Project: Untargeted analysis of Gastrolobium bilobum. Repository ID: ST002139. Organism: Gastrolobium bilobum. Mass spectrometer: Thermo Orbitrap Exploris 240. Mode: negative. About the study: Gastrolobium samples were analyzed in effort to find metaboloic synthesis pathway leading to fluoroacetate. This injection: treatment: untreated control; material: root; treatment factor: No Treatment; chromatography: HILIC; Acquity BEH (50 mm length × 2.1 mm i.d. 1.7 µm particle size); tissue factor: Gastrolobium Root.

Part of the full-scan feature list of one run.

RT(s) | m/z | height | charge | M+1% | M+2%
16 | 157.051 | 3.3e6 | - | - | -
16 | 301.091 | 1.6e6 | 1 | 12 | -
16 | 250.093 | 1.4e6 | - | - | -
16 | 375.203 | 1.3e6 | - | - | -
16 | 173.082 | 5.8e6 | 1 | 9 | -
16 | 465.080 | 9.4e5 | 1 | 19 | -
16 | 421.187 | 7.4e5 | 1 | 23 | -
16 | 221.045 | 2.0e8 | 1 | 12 | 1
16 | 443.098 | 7.8e7 | 1 | 25 | 4
16 | 177.056 | 8.7e6 | 1 | 10 | -
16 | 255.129 | 4.3e6 | - | - | -
16 | 249.153 | 1.1e6 | - | - | -
16 | 320.971 | 7.5e5 | - | - | -
16 | 91.004 | 4.9e7 | 1 | 2 | -
16 | 415.143 | 1.8e6 | - | - | -
16 | 175.061 | 7.6e5 | - | - | -
16 | 193.090 | 6.0e6 | 1 | 8 | 5
16 | 61.988 | 3.4e6 | - | - | -
16 | 132.868 | 1.3e6 | - | - | -
16 | 134.865 | 9.9e5 | - | - | -
17 | 91.004 | 4.6e7 | 1 | 2 | -
17 | 214.880 | 6.8e6 | 1 | 2 | 33
17 | 241.899 | 3.1e6 | - | - | -
17 | 153.019 | 1.6e6 | 1 | 8 | -
17 | 181.014 | 1.3e6 | 1 | 10 | -
17 | 187.861 | 6.1e6 | 1 | 2 | 64
17 | 191.855 | 6.4e5 | - | - | -
17 | 160.842 | 8.9e5 | - | - | -
17 | 61.988 | 3.5e6 | - | - | -
17 | 162.839 | 8.7e5 | - | - | -
18 | 115.004 | 2.1e6 | 1 | 5 | -
18 | 280.031 | 1.2e6 | 1 | 8 | -
18 | 92.007 | 9.9e5 | - | - | -
19 | 231.932 | 4.8e6 | - | - | -
19 | 144.923 | 1.4e6 | - | - | -
19 | 91.004 | 4.1e7 | 1 | 0 | -
19 | 100.934 | 1.1e6 | - | - | -
20 | 100.934 | 1.0e6 | - | - | -
20 | 159.066 | 1.5e6 | 1 | 8 | -
20 | 91.004 | 4.1e7 | - | - | -
20 | 112.986 | 3.3e6 | - | - | -
21 | 182.989 | 9.5e5 | - | - | -
21 | 112.986 | 3.2e6 | - | - | -
22 | 61.988 | 2.7e6 | - | - | -
22 | 92.007 | 8.6e5 | - | - | -
22 | 145.051 | 1.7e6 | 1 | 8 | -
23 | 475.125 | 6.2e5 | 1 | 25 | 8
23 | 492.115 | 1.0e6 | 1 | 25 | 7
23 | 92.007 | 1.0e6 | - | - | -
23 | 536.105 | 8.3e5 | 1 | 24 | 6
23 | 115.004 | 1.2e6 | - | - | -
24 | 91.004 | 4.3e7 | - | - | -
24 | 221.046 | 2.2e7 | 1 | 12 | 1
24 | 443.098 | 1.7e6 | 1 | 25 | 6
24 | 177.056 | 9.1e5 | 1 | 11 | -
24 | 214.880 | 4.8e6 | 1 | 2 | 29
24 | 61.988 | 2.0e7 | - | - | -
24 | 306.023 | 1.2e6 | 1 | 13 | -
25 | 249.849 | 7.7e5 | - | - | -
25 | 208.032 | 1.3e6 | - | - | -
25 | 304.078 | 1.0e6 | 1 | 21 | -
25 | 241.899 | 6.6e7 | 1 | 2 | 36
25 | 240.902 | 1.0e7 | - | - | -
25 | 239.904 | 4.4e6 | - | - | -
25 | 213.917 | 1.3e6 | - | - | -
25 | 244.897 | 1.1e6 | - | - | -
25 | 276.868 | 7.3e5 | - | - | -
25 | 245.895 | 9.3e6 | - | - | -
25 | 195.906 | 2.7e6 | - | - | -
25 | 247.892 | 1.3e6 | - | - | -
25 | 303.887 | 8.4e5 | - | - | -
25 | 61.988 | 7.8e7 | 1 | 0 | 1
25 | 248.894 | 2.5e6 | - | - | -
25 | 315.930 | 1.6e6 | - | - | -
25 | 61.988 | 8.2e7 | 1 | 0 | 1
25 | 165.019 | 8.8e5 | 1 | 11 | -
26 | 162.940 | 1.2e6 | - | - | -
26 | 336.879 | 3.0e6 | 1 | 10 | 4
26 | 124.984 | 2.5e6 | - | - | -
26 | 92.007 | 1.1e6 | - | - | -
26 | 61.988 | 7.2e7 | - | - | -
26 | 250.892 | 1.2e6 | - | - | -
26 | 282.902 | 8.1e5 | - | - | -
27 | 61.988 | 7.3e7 | - | - | -
27 | 248.922 | 1.5e6 | - | - | -
27 | 146.966 | 5.0e6 | - | - | -
28 | 91.004 | 4.4e7 | - | - | -
28 | 61.988 | 6.3e7 | - | - | -
28 | 124.984 | 2.4e6 | - | - | -
28 | 61.988 | 6.8e7 | - | - | -
28 | 183.037 | 7.2e5 | - | - | -
28 | 265.912 | 1.7e6 | - | - | -
29 | 61.988 | 6.6e7 | - | - | -
29 | 193.090 | 7.3e5 | 1 | 12 | -
29 | 61.988 | 6.9e7 | - | - | -
29 | 161.914 | 3.4e6 | - | - | -
30 | 61.988 | 5.1e7 | - | - | -
30 | 309.860 | 5.9e5 | - | - | -
31 | 112.986 | 2.2e6 | - | - | -
31 | 100.934 | 8.6e5 | - | - | -
31 | 221.875 | 6.1e5 | - | - | -
31 | 91.004 | 4.2e7 | - | - | -
31 | 216.877 | 1.4e6 | - | - | -
32 | 255.822 | 5.9e5 | - | - | -
32 | 91.004 | 3.9e7 | - | - | -
32 | 61.988 | 5.2e6 | - | - | -
33 | 112.986 | 2.6e6 | - | - | -
33 | 61.988 | 5.1e6 | - | - | -
33 | 144.923 | 1.1e6 | - | - | -
34 | 91.004 | 4.0e7 | - | - | -
34 | 189.858 | 9.3e5 | 1 | 4 | 16
34 | 100.934 | 8.8e5 | - | - | -
34 | 61.988 | 4.9e6 | - | - | -
34 | 92.007 | 9.3e5 | - | - | -
35 | 187.861 | 1.3e6 | - | - | -
35 | 100.934 | 7.1e5 | - | - | -
35 | 61.988 | 5.0e6 | - | - | -
35 | 182.993 | 1.7e6 | 1 | 9 | 1
35 | 139.004 | 1.1e6 | 1 | 8 | -
36 | 91.004 | 4.0e7 | 1 | 2 | -
36 | 112.986 | 3.6e6 | - | - | -
36 | 61.988 | 4.2e6 | - | - | -
37 | 61.988 | 3.4e6 | - | - | -
37 | 100.934 | 9.1e5 | - | - | -
38 | 91.004 | 4.0e7 | - | - | -
38 | 100.934 | 8.8e5 | - | - | -
38 | 61.988 | 3.0e6 | - | - | -
39 | 92.007 | 9.1e5 | - | - | -
39 | 112.986 | 3.1e6 | - | - | -
39 | 91.004 | 3.9e7 | - | - | -
40 | 92.007 | 9.1e5 | - | - | -
40 | 61.988 | 3.1e6 | - | - | -
41 | 112.986 | 3.1e6 | - | - | -
43 | 91.004 | 4.0e7 | 1 | 2 | -
43 | 61.988 | 2.8e6 | - | - | -
44 | 112.986 | 3.3e6 | - | - | -
44 | 92.007 | 9.4e5 | - | - | -
44 | 92.007 | 8.7e5 | - | - | -
45 | 61.988 | 2.9e6 | - | - | -
46 | 92.007 | 9.3e5 | - | - | -
47 | 91.004 | 3.9e7 | 1 | 2 | -
47 | 112.986 | 3.2e6 | - | - | -
48 | 100.934 | 8.3e5 | - | - | -
48 | 61.988 | 2.7e6 | - | - | -
49 | 92.007 | 8.9e5 | - | - | -
49 | 91.004 | 3.8e7 | - | - | -
49 | 112.986 | 3.1e6 | - | - | -
49 | 350.073 | 8.5e5 | - | - | -
50 | 92.007 | 9.0e5 | - | - | -
52 | 91.004 | 3.9e7 | - | - | -
52 | 144.923 | 9.2e5 | - | - | -
52 | 61.988 | 2.6e6 | - | - | -
52 | 92.007 | 8.9e5 | - | - | -
53 | 100.934 | 7.3e5 | - | - | -
53 | 231.932 | 5.5e6 | - | - | -
53 | 112.986 | 3.1e6 | - | - | -
53 | 189.040 | 2.3e6 | 1 | 9 | 1
53 | 187.942 | 6.2e5 | - | - | -
54 | 92.007 | 9.0e5 | - | - | -
54 | 223.061 | 3.5e6 | - | - | -
54 | 92.007 | 8.7e5 | - | - | -
54 | 232.931 | 6.2e5 | - | - | -
55 | 100.934 | 6.9e5 | - | - | -
56 | 61.988 | 2.5e6 | - | - | -
56 | 91.004 | 3.9e7 | - | - | -
57 | 61.988 | 2.1e6 | - | - | -
57 | 99.009 | 6.0e5 | - | - | -
57 | 433.114 | 1.1e6 | 1 | 23 | -
58 | 61.988 | 1.6e6 | - | - | -
59 | 218.103 | 1.2e6 | - | - | -
59 | 91.004 | 4.2e7 | - | - | -
59 | 410.130 | 6.9e5 | - | - | -
60 | 100.934 | 7.3e5 | - | - | -
60 | 61.988 | 1.3e6 | - | - | -
62 | 229.997 | 5.9e5 | - | - | -
62 | 226.996 | 2.2e7 | - | - | -
62 | 355.009 | 2.4e6 | - | - | -
62 | 254.015 | 3.2e7 | - | - | -
62 | 270.946 | 3.5e6 | 1 | 7 | 102
63 | 91.004 | 4.3e7 | - | - | -
63 | 191.020 | 1.5e6 | - | - | -
63 | 306.016 | 1.1e6 | - | - | -
63 | 256.020 | 7.5e5 | - | - | -
63 | 290.945 | 6.9e5 | - | - | -
63 | 228.000 | 1.5e6 | - | - | -
63 | 99.009 | 4.2e6 | - | - | -
63 | 228.994 | 9.5e6 | - | - | -
63 | 255.019 | 2.2e6 | - | - | -
63 | 305.013 | 1.1e7 | - | - | -
63 | 236.005 | 3.3e6 | - | - | -
64 | 112.986 | 3.5e6 | - | - | -
64 | 383.047 | 5.1e6 | 1 | 14 | 4
64 | 208.986 | 1.3e6 | 1 | 9 | 32
64 | 365.036 | 8.4e6 | 1 | 14 | 4
64 | 347.026 | 8.0e6 | 1 | 15 | 3
64 | 287.002 | 1.9e6 | 1 | 10 | -
64 | 91.004 | 4.4e7 | - | - | -
64 | 129.019 | 2.6e6 | 1 | 6 | -
64 | 111.009 | 1.7e6 | 1 | 7 | -
64 | 281.052 | 6.1e5 | 1 | 7 | -
65 | 173.009 | 1.3e7 | 1 | 6 | 1
65 | 237.025 | 5.3e6 | 1 | 8 | 2
65 | 99.009 | 4.9e6 | 1 | 4 | -
65 | 85.029 | 6.7e5 | - | - | -
65 | 92.007 | 1.1e6 | - | - | -
65 | 219.015 | 4.5e6 | 1 | 8 | 2
65 | 312.095 | 3.4e6 | 1 | 12 | -
65 | 142.999 | 2.5e6 | 1 | 7 | 2
65 | 85.029 | 6.1e5 | - | - | -
65 | 194.103 | 8.7e6 | 1 | 8 | 1
68 | 112.986 | 3.7e6 | - | - | -
68 | 236.005 | 1.3e6 | 1 | 7 | -
68 | 305.013 | 4.5e6 | 1 | 9 | -
68 | 226.996 | 3.9e6 | - | - | -
68 | 99.009 | 1.2e6 | - | - | -
68 | 355.010 | 9.1e5 | - | - | -
68 | 91.004 | 4.0e7 | - | - | -
68 | 254.015 | 9.8e6 | 1 | 7 | 2
69 | 91.004 | 4.2e7 | - | - | -
69 | 289.068 | 5.8e6 | 1 | 11 | -
69 | 91.004 | 4.4e7 | - | - | -
69 | 407.052 | 8.2e5 | 1 | 14 | -
70 | 306.058 | 2.0e7 | - | - | -
70 | 243.062 | 4.3e6 | 1 | 10 | -
70 | 357.055 | 3.9e6 | - | - | -
70 | 279.039 | 3.0e6 | 1 | 9 | 33
70 | 307.062 | 1.9e6 | 1 | 23 | 3
71 | 61.988 | 3.0e6 | - | - | -
71 | 146.966 | 7.6e5 | - | - | -
72 | 433.114 | 9.5e5 | 1 | 23 | 6
72 | 146.966 | 9.0e5 | - | - | -
72 | 91.004 | 4.3e7 | - | - | -
73 | 61.988 | 3.8e6 | - | - | -
73 | 241.899 | 1.4e6 | - | - | -
73 | 240.088 | 8.3e5 | 1 | 14 | -
73 | 216.877 | 1.2e6 | 1 | 4 | 3
73 | 91.004 | 4.2e7 | 1 | 2 | -
73 | 214.880 | 3.9e6 | - | - | -
74 | 187.861 | 4.3e6 | 1 | 3 | 1
74 | 189.858 | 2.8e6 | - | - | -
74 | 190.928 | 1.9e6 | - | - | -
75 | 91.004 | 4.5e7 | - | - | -
75 | 112.986 | 3.6e6 | - | - | -
75 | 89.024 | 8.3e5 | - | - | -
75 | 146.939 | 7.1e5 | - | - | -
76 | 309.058 | 1.4e7 | 1 | 10 | 2
77 | 292.067 | 3.3e6 | 1 | 11 | 2
77 | 360.055 | 2.4e6 | 1 | 12 | 4
77 | 282.039 | 2.0e6 | 1 | 10 | 35
77 | 91.004 | 4.7e7 | - | - | -
77 | 364.089 | 5.3e6 | 1 | 14 | 3
77 | 103.004 | 3.8e6 | - | - | -
77 | 92.007 | 1.1e6 | - | - | -
78 | 350.073 | 3.0e6 | 1 | 13 | 4
78 | 59.014 | 6.7e5 | - | - | -
78 | 117.019 | 1.4e7 | 1 | 4 | -
79 | 301.015 | 6.6e5 | - | - | -
79 | 103.004 | 7.8e6 | 1 | 3 | 1
79 | 59.014 | 1.1e6 | - | - | -
79 | 245.130 | 1.2e6 | 1 | 15 | -
79 | 92.007 | 1.1e6 | - | - | -
79 | 186.056 | 1.0e6 | 1 | 15 | -
79 | 291.135 | 9.9e5 | 1 | 15 | -
79 | 295.031 | 7.6e5 | 1 | 11 | -
80 | 89.024 | 6.2e5 | - | - | -
80 | 112.986 | 3.5e6 | - | - | -
80 | 91.004 | 4.5e7 | 1 | 2 | -
80 | 61.988 | 2.5e6 | - | - | -
80 | 91.004 | 4.6e7 | 1 | 3 | -
80 | 61.988 | 3.2e6 | - | - | -
81 | 112.986 | 3.8e6 | - | - | -
82 | 187.861 | 4.2e6 | - | - | -
82 | 479.120 | 9.8e5 | 1 | 26 | 6
82 | 61.988 | 3.3e6 | - | - | -
82 | 214.880 | 1.8e6 | - | - | -
82 | 216.877 | 6.1e5 | - | - | -
82 | 189.858 | 2.9e6 | - | - | -
82 | 61.988 | 3.3e6 | - | - | -
82 | 87.009 | 1.9e6 | 1 | 4 | -
83 | 92.007 | 1.1e6 | - | - | -
83 | 91.004 | 4.7e7 | 1 | 2 | -
84 | 61.988 | 4.0e6 | - | - | -
85 | 523.240 | 1.1e6 | 1 | 27 | 6
85 | 540.230 | 9.9e5 | 1 | 27 | 6
85 | 112.986 | 4.8e6 | - | - | -
86 | 267.066 | 6.0e5 | - | - | -
86 | 91.004 | 4.8e7 | - | - | -
86 | 132.868 | 2.0e6 | - | - | -
87 | 92.007 | 1.1e6 | - | - | -
87 | 92.007 | 1.1e6 | - | - | -
87 | 61.988 | 4.3e6 | - | - | -
88 | 112.986 | 5.2e6 | - | - | -
88 | 311.056 | 4.7e6 | 1 | 18 | -
88 | 91.004 | 4.9e7 | - | - | -
89 | 578.115 | 6.5e5 | 1 | 28 | 7
89 | 223.061 | 8.8e5 | 1 | 13 | -
89 | 515.119 | 8.4e5 | 1 | 27 | -
90 | 267.066 | 6.1e6 | 1 | 18 | 2
90 | 112.986 | 5.8e6 | - | - | -
90 | 471.130 | 1.3e6 | 1 | 23 | -
90 | 281.046 | 1.2e6 | 1 | 15 | -
91 | 61.988 | 4.5e6 | - | - | -
92 | 91.004 | 5.0e7 | - | - | -
93 | 91.004 | 5.2e7 | - | - | -
93 | 61.988 | 4.5e6 | - | - | -
93 | 237.040 | 6.0e5 | 1 | 12 | -
94 | 189.858 | 2.9e6 | - | - | -
94 | 187.861 | 4.3e6 | - | - | -
94 | 61.988 | 4.0e6 | - | - | -
95 | 160.842 | 6.3e6 | 1 | 3 | 101
95 | 164.836 | 2.2e6 | 1 | 3 | -
95 | 136.863 | 1.1e6 | - | - | -
96 | 61.988 | 4.1e6 | - | - | -
96 | 132.868 | 3.4e6 | - | - | -
96 | 134.865 | 3.0e6 | - | - | -
96 | 89.024 | 6.1e5 | - | - | -
96 | 92.007 | 1.1e6 | - | - | -
96 | 339.838 | 7.5e5 | - | - | -
96 | 112.986 | 5.6e6 | - | - | -
96 | 187.038 | 9.8e5 | 1 | 5 | 34
97 | 283.061 | 1.0e6 | 1 | 17 | -
97 | 255.822 | 8.5e5 | - | - | -
97 | 257.819 | 8.1e5 | - | - | -
97 | 250.072 | 6.0e5 | - | - | -
98 | 112.986 | 6.9e6 | - | - | -
98 | 288.135 | 2.1e6 | 1 | 17 | -
98 | 249.124 | 8.4e6 | 1 | 15 | 1
98 | 162.982 | 2.3e6 | - | - | -
98 | 233.930 | 1.1e6 | 1 | 9 | -
98 | 89.024 | 6.6e5 | - | - | -
98 | 231.932 | 4.4e7 | - | - | -
98 | 187.942 | 4.8e6 | - | - | -
98 | 229.937 | 2.3e6 | 1 | 5 | 15
98 | 362.970 | 6.7e5 | 1 | 10 | -
98 | 232.931 | 4.9e6 | 1 | 16 | 2
98 | 223.061 | 1.5e6 | 1 | 16 | -
98 | 278.136 | 7.6e5 | 1 | 11 | -
98 | 431.288 | 9.2e5 | 1 | 31 | -
98 | 341.013 | 8.1e5 | 1 | 16 | 59
98 | 215.140 | 3.5e7 | 1 | 11 | 1
98 | 132.868 | 1.7e6 | - | - | -
98 | 187.861 | 1.4e6 | - | - | -
98 | 189.858 | 9.9e5 | - | - | -
99 | 93.008 | 6.4e5 | - | - | -
99 | 91.004 | 5.5e7 | - | - | -
99 | 261.892 | 1.6e6 | - | - | -
99 | 265.851 | 6.1e5 | - | - | -
99 | 251.117 | 2.7e6 | 1 | 13 | 33
99 | 215.869 | 1.5e6 | - | - | -
99 | 263.889 | 1.2e6 | - | - | -
99 | 205.840 | 1.3e7 | - | - | -
99 | 207.837 | 1.3e7 | - | - | -
99 | 209.834 | 3.8e6 | - | - | -
99 | 179.840 | 2.2e6 | - | - | -
99 | 181.837 | 2.0e6 | - | - | -
99 | 273.099 | 1.0e6 | - | - | -
99 | 217.866 | 9.1e5 | - | - | -
99 | 163.847 | 8.2e5 | - | - | -
99 | 203.845 | 7.6e5 | - | - | -
99 | 92.007 | 1.5e6 | - | - | -
99 | 166.833 | 1.2e6 | - | - | -
99 | 221.903 | 8.4e5 | - | - | -
99 | 161.850 | 6.7e5 | - | - | -
99 | 164.836 | 8.7e6 | - | - | -
99 | 158.847 | 1.5e6 | - | - | -
99 | 92.928 | 6.6e5 | - | - | -
100 | 197.808 | 3.5e8 | 1 | 2 | 48
100 | 195.811 | 2.9e8 | 1 | 2 | 1
100 | 201.802 | 3.5e7 | - | - | -
100 | 160.842 | 2.6e7 | 1 | 2 | 103
100 | 193.816 | 1.6e7 | - | - | -
100 | 172.842 | 3.7e6 | - | - | -
100 | 153.869 | 1.9e6 | - | - | -
100 | 174.840 | 3.3e6 | - | - | -
100 | 258.819 | 3.2e6 | - | - | -
100 | 203.799 | 2.7e6 | - | - | -
100 | 155.866 | 1.4e6 | - | - | -
100 | 221.843 | 1.2e6 | - | - | -
100 | 202.802 | 9.0e5 | - | - | -
100 | 202.079 | 1.0e7 | - | - | -
100 | 260.816 | 1.1e6 | - | - | -
100 | 176.837 | 1.1e6 | - | - | -
100 | 283.817 | 7.7e5 | - | - | -
100 | 227.055 | 6.6e5 | - | - | -
100 | 257.819 | 4.4e7 | - | - | -
100 | 255.822 | 4.3e7 | - | - | -
100 | 256.822 | 2.8e6 | - | - | -
100 | 80.975 | 2.8e6 | - | - | -
100 | 253.827 | 2.6e6 | - | - | -
100 | 261.813 | 2.3e6 | - | - | -
100 | 82.972 | 1.1e6 | - | - | -
100 | 259.816 | 1.5e7 | - | - | -
100 | 219.845 | 1.7e6 | - | - | -
100 | 299.866 | 3.0e6 | - | - | -
100 | 297.869 | 2.1e6 | - | - | -
100 | 203.082 | 1.6e6 | - | - | -
100 | 301.863 | 9.4e5 | - | - | -
100 | 110.899 | 6.6e5 | - | - | -
100 | 431.119 | 1.5e6 | - | - | -
101 | 132.868 | 1.1e6 | - | - | -
